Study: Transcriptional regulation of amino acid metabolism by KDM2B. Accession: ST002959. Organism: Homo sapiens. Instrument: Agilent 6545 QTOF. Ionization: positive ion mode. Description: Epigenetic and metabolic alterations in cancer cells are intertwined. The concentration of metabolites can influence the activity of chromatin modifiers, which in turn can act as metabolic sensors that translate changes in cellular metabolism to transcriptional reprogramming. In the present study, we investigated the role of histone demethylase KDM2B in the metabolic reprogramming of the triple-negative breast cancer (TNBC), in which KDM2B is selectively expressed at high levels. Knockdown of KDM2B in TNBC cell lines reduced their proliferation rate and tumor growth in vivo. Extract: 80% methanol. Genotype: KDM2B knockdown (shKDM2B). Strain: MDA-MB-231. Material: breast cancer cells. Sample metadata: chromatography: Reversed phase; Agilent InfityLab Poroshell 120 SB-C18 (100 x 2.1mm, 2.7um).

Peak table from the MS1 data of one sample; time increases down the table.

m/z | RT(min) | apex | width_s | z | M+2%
532.264 | 13.59 | 2.4e5 | 6 | 1 | -
785.489 | 13.61 | 9.8e5 | 5 | 2 | -
523.996 | 13.61 | 3.1e5 | 4 | 3 | -
163.132 | 13.61 | 2.0e5 | 13 | - | -
821.538 | 13.63 | 4.4e5 | 5 | 1 | 16
318.227 | 13.63 | 1.5e5 | 7 | - | -
293.174 | 13.64 | 2.8e5 | 6 | - | -
418.243 | 13.64 | 1.5e5 | 4 | - | -
255.122 | 13.65 | 3.5e5 | 4 | 1 | -
328.211 | 13.65 | 2.7e5 | 6 | - | -
354.226 | 13.65 | 2.2e5 | 5 | - | -
234.206 | 13.65 | 2.2e5 | 3 | - | -
181.158 | 13.65 | 2.1e5 | 6 | - | -
209.117 | 13.65 | 2.0e5 | 4 | - | -
333.167 | 13.65 | 2.0e5 | 5 | - | -
166.086 | 13.65 | 1.9e5 | 9 | - | -
286.274 | 13.65 | 1.7e5 | 5 | - | -
398.252 | 13.65 | 1.7e5 | 4 | - | -
257.174 | 13.65 | 1.5e5 | 11 | - | -
302.232 | 13.66 | 4.5e5 | 7 | 1 | -
267.195 | 13.66 | 4.2e5 | 6 | - | -
285.205 | 13.66 | 4.1e5 | 6 | - | -
294.227 | 13.66 | 2.5e5 | 4 | - | -
223.169 | 13.66 | 1.5e5 | 54 | - | -
387.122 | 13.66 | 1.3e5 | 4 | - | -
277.179 | 13.67 | 2.3e5 | 8 | - | -
770.484 | 13.68 | 3.9e5 | 5 | 2 | -
237.112 | 13.68 | 3.6e5 | 4 | - | -
161.096 | 13.68 | 1.8e5 | 11 | - | -
195.101 | 13.68 | 1.7e5 | 6 | - | -
513.992 | 13.70 | 2.5e5 | 4 | 3 | -
391.284 | 13.70 | 1.5e5 | 114 | - | -
193.122 | 13.71 | 3.9e5 | 4 | - | -
224.164 | 13.71 | 1.4e5 | 5 | - | -
207.137 | 13.72 | 5.9e5 | 6 | 1 | -
360.238 | 13.72 | 1.6e5 | 44 | - | -
239.200 | 13.73 | 2.9e5 | 6 | - | -
349.106 | 13.73 | 2.9e5 | 4 | 1 | -
240.195 | 13.74 | 6.0e5 | 5 | - | -
246.152 | 13.74 | 3.6e5 | 6 | 1 | 24
